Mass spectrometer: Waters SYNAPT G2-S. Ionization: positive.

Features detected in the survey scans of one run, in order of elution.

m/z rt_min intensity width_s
332.152 6.75 2.1e3 5
1169.379 6.75 1.7e3 7
1170.510 6.77 7.8e3 6
1166.520 6.77 5.8e3 7
1170.217 6.77 5.4e3 9
1166.458 6.77 4.7e3 7
933.163 6.77 1.2e3 11
1100.905 6.77 6.8e2 12
1166.391 6.79 2.7e3 12
985.595 6.79 9.6e2 12
1040.233 6.80 1.3e3 10
1050.632 6.80 1.0e3 9
984.848 6.80 7.7e2 8
1111.842 6.80 6.2e2 6
1100.421 6.82 1.9e3 14
985.639 6.82 7.2e2 8
1181.960 6.84 1.1e3 6
985.484 6.84 1.1e3 6
1169.825 6.84 8.3e2 16
1101.488 6.86 1.2e3 9
1170.637 6.86 1.2e3 11
1039.951 6.86 1.1e3 20
1097.952 6.86 1.1e3 4
1169.211 6.86 7.7e2 7
237.148 6.86 7.0e2 15
1181.895 6.87 1.2e3 21
1097.908 6.87 7.9e2 8
1101.603 6.89 1.5e3 8
985.698 6.89 8.7e2 9
1097.838 6.91 1.4e3 9
1039.287 6.91 6.7e2 14
221.153 6.92 2.3e3 8
1112.073 6.92 1.1e3 9
1112.264 6.92 9.2e2 9
1112.541 6.92 7.1e2 7
1170.702 6.94 1.1e3 17
1097.724 6.94 9.8e2 9
1169.271 6.96 1.4e3 5
390.131 6.99 8.5e2 8
1112.248 6.99 4.8e2 9
368.149 7.02 5.9e3 6
384.116 7.02 2.5e3 7
1169.076 7.02 8.5e2 7
1169.691 7.02 7.6e2 6
972.488 7.06 7.1e2 9
1097.996 7.06 5.9e2 10
308.207 7.07 8.9e2 11
1166.078 7.07 5.4e2 11
1101.537 7.09 3.8e2 9
330.175 7.11 5.5e2 6
1112.198 7.11 4.4e2 6
973.483 7.16 4.6e2 30
1101.011 7.16 4.2e2 6
200.236 7.18 8.6e2 3
398.241 7.19 1.8e3 3
1166.330 7.19 3.8e2 11
423.234 7.21 8.8e2 7
1101.724 7.21 5.2e2 6
374.276 7.21 3.9e2 12
1170.326 7.21 3.9e2 14
177.163 7.23 6.9e2 5
235.167 7.23 5.3e2 8
125.986 7.23 4.4e2 28
1170.213 7.24 4.0e2 9
373.273 7.26 1.5e3 11
413.265 7.26 7.0e2 10
355.263 7.29 2.3e3 11
973.489 7.29 4.2e2 6
336.250 7.34 1.0e3 12
357.205 7.34 9.7e2 5
447.173 7.38 6.2e2 6
401.238 7.38 4.2e2 6
119.086 7.41 3.1e3 4
144.992 7.44 7.4e2 23
348.325 7.48 7.2e2 8
337.235 7.51 7.4e2 5
674.502 7.51 4.7e2 5
334.235 7.51 4.6e2 11
268.263 7.53 6.6e3 4
353.210 7.53 5.2e2 5
149.060 7.56 1.8e3 4
350.254 7.56 1.6e3 25
346.310 7.58 2.0e3 5
323.161 7.58 5.0e2 7
307.188 7.59 1.6e3 9
292.224 7.63 6.1e2 15
139.988 7.63 4.1e2 30
175.133 7.64 6.3e3 4
103.075 7.64 5.9e3 3
228.269 7.70 7.2e2 4
280.263 7.71 5.4e2 11
732.545 7.73 6.9e2 5
212.237 7.75 9.0e2 4
397.162 7.75 4.5e2 16
242.284 7.76 7.5e2 5
823.314 7.78 3.5e3 3
818.358 7.78 2.4e3 5
839.289 7.78 2.2e3 5
341.119 7.84 5.2e2 9
349.059 7.88 6.9e2 3
